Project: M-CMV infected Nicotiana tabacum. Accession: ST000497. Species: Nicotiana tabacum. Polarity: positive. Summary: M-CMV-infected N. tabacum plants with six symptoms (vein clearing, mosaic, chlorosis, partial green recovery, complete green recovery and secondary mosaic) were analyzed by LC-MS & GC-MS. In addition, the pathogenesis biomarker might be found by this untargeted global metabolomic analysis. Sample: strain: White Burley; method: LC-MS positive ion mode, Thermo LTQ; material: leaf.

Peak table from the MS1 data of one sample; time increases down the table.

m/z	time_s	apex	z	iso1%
294.3	118	2.1e4	-	-
232.2	119	4.8e4	-	-
233.2	119	2.5e4	-	-
219.2	119	7.0e4	-	-
237.1	119	2.9e4	-	-
246.2	119	2.8e4	-	-
266.1	119	3.0e4	-	-
223.1	119	1.8e4	-	-
380.0	120	6.4e4	-	-
259.2	120	2.9e4	-	-
381.1	120	2.7e4	-	-
153.1	120	5.4e4	-	-
334.2	120	3.4e4	-	-
643.6	120	2.1e4	-	-
407.4	120	1.8e4	-	-
139.1	120	1.6e4	-	-
284.1	121	1.6e4	-	-
399.5	121	3.4e4	-	-
462.1	121	2.3e4	-	-
408.1	121	2.1e4	-	-
451.8	121	1.6e4	-	-
353.3	122	2.3e4	-	-
256.1	122	2.0e4	-	-
257.1	122	1.7e4	-	-
232.2	122	3.7e4	-	-
316.2	122	3.6e4	-	-
101.0	122	2.5e4	-	-
347.4	122	2.2e4	-	-
227.2	122	2.1e4	-	-
413.7	122	1.6e4	-	-
319.4	122	7.7e4	1	26
217.1	122	2.5e4	-	-
411.6	122	2.2e4	1	24
228.1	122	2.2e4	-	-
322.5	122	2.0e4	-	-
323.2	122	1.6e4	-	-
465.5	123	6.8e4	1	34
325.3	123	2.1e4	-	-
203.1	123	6.4e4	-	-
303.4	123	2.3e4	-	-
188.1	124	4.9e4	-	-
268.2	124	1.9e4	-	-
252.2	124	1.6e4	-	-
178.1	124	7.7e4	-	-
248.3	124	1.7e4	-	-
249.2	124	6.0e4	-	-
189.1	124	3.3e4	-	-
233.2	124	3.2e4	-	-
179.2	124	2.8e4	-	-
449.2	124	2.6e4	-	-
422.1	124	1.8e4	1	42
218.1	125	8.3e4	-	-
306.3	125	2.9e4	-	-
100.0	125	2.1e4	-	-
659.6	125	1.9e4	1	34
307.1	125	1.7e4	-	-
175.1	125	1.6e4	-	-
341.0	126	5.8e4	1	26
409.4	126	5.6e4	1	26
234.1	126	5.4e4	-	-
242.2	126	5.4e4	-	-
346.3	126	5.3e4	1	25
461.2	126	3.9e4	-	-
310.2	126	2.6e4	-	-
140.1	126	2.3e4	-	-
238.1	126	2.3e4	-	-
403.1	126	1.6e4	-	-
162.1	126	2.7e4	-	-
261.2	127	3.8e4	1	26
241.2	127	2.3e4	-	-
643.6	127	2.1e4	1	42
691.5	127	2.0e4	1	41
319.4	127	7.9e4	-	-
157.1	127	2.1e4	-	-
385.1	128	4.2e4	-	-
388.3	128	2.2e4	-	-
293.3	128	2.1e4	-	-
257.1	128	4.4e4	-	-
128.1	128	1.9e4	-	-
332.2	129	5.3e4	1	28
389.4	129	2.8e4	-	-
364.2	129	2.0e4	-	-
337.2	129	1.8e4	-	-
465.5	129	5.2e4	1	34
230.2	129	4.8e4	-	-
212.0	129	4.0e4	-	-
339.3	129	3.4e4	-	-
235.2	129	3.1e4	-	-
364.5	129	2.0e4	-	-
166.1	130	4.8e4	-	-
307.2	130	3.8e4	-	-
295.4	130	3.7e4	-	-
247.2	130	2.4e4	-	-
444.3	130	1.7e4	-	-
377.4	130	1.6e4	-	-
121.1	131	1.7e4	-	-
475.3	131	5.8e4	1	27
323.1	131	1.7e4	-	-
244.2	131	1.6e4	-	-
130.0	132	4.7e4	-	-
208.1	132	3.9e4	-	-
253.1	132	2.9e4	-	-
289.2	132	1.7e4	-	-
354.2	132	1.6e4	-	-
330.2	132	2.2e4	-	-
222.1	132	1.8e4	-	-
387.4	133	4.0e4	1	39
177.0	133	3.3e4	-	-
206.1	133	4.2e4	-	-
351.4	133	2.4e4	-	-
536.3	133	1.7e4	-	-
390.6	134	3.4e4	-	-
303.4	134	3.2e4	-	-
294.3	134	2.2e4	-	-
300.3	134	4.9e4	-	-
301.1	134	3.5e4	-	-
389.4	134	3.5e4	-	-
328.2	134	3.3e4	-	-
483.2	134	3.0e4	-	-
599.5	134	3.0e4	1	39
158.1	134	2.0e4	-	-
174.1	134	4.2e4	-	-
450.2	134	2.9e4	1	38
494.6	134	2.4e4	-	-
231.2	134	2.3e4	-	-
384.3	134	1.5e4	-	-
438.3	135	6.4e4	-	-
146.1	135	4.3e4	-	-
361.4	135	3.5e4	1	21
573.9	135	1.6e4	-	-
439.2	135	4.1e4	-	-
517.4	135	2.0e4	-	-
495.5	135	1.5e4	-	-
503.1	136	5.7e4	-	-
838.3	136	4.5e4	-	-
340.6	136	1.8e4	-	-
732.2	136	1.7e4	1	42
682.4	136	1.6e4	1	33
441.0	136	6.1e4	-	-
487.8	136	5.7e4	1	30
518.2	136	3.0e4	1	51
369.3	136	2.6e4	-	-
440.1	136	2.4e4	-	-
82.3	136	1.9e4	-	-
847.4	136	1.8e4	-	-
413.9	136	5.2e4	-	-
208.2	136	5.0e4	-	-
461.6	136	1.9e4	-	-
415.2	137	3.2e4	-	-
294.2	137	2.5e4	-	-
385.4	137	1.8e4	-	-
293.1	137	1.7e4	-	-
380.2	137	1.6e4	-	-
410.1	137	3.9e4	-	-
408.4	137	3.1e4	-	-
482.9	137	2.2e4	-	-
503.7	137	2.0e4	-	-
431.0	137	1.9e4	-	-
227.1	138	5.9e4	-	-
407.6	138	2.2e4	-	-
302.3	138	2.1e4	-	-
228.2	138	1.7e4	-	-
237.2	138	1.7e4	-	-
309.4	138	3.4e4	-	-
338.3	138	3.3e4	-	-
356.1	138	3.1e4	1	21
502.7	139	7.8e4	-	-
250.2	139	7.3e4	-	-
278.5	139	4.9e4	-	-
303.5	139	2.6e4	-	-
284.2	139	1.9e4	-	-
270.3	139	1.8e4	-	-
264.1	139	1.7e4	-	-
310.2	139	6.6e4	1	23
433.3	139	4.5e4	-	-
234.2	140	6.6e4	-	-
322.2	140	3.1e4	-	-
442.1	141	6.1e4	-	-
351.2	141	5.8e4	1	26
295.9	141	5.2e4	-	-
118.0	141	4.8e4	-	-
312.2	141	3.5e4	-	-
301.3	141	2.8e4	-	-
387.1	141	2.3e4	-	-
119.0	141	2.2e4	-	-
446.2	141	2.1e4	-	-
177.1	141	1.6e4	-	-
180.1	141	8.6e4	-	-
342.2	141	2.7e4	1	38
105.8	142	8.0e4	-	-
245.0	142	2.0e4	-	-
459.5	142	1.6e4	-	-
323.2	142	4.0e4	-	-
599.4	142	3.9e4	1	26
319.1	142	2.8e4	-	-
297.0	142	1.7e4	-	-
407.8	143	7.5e4	-	-
288.1	143	2.4e4	-	-
599.6	143	1.8e4	1	55
281.1	143	2.5e4	-	-
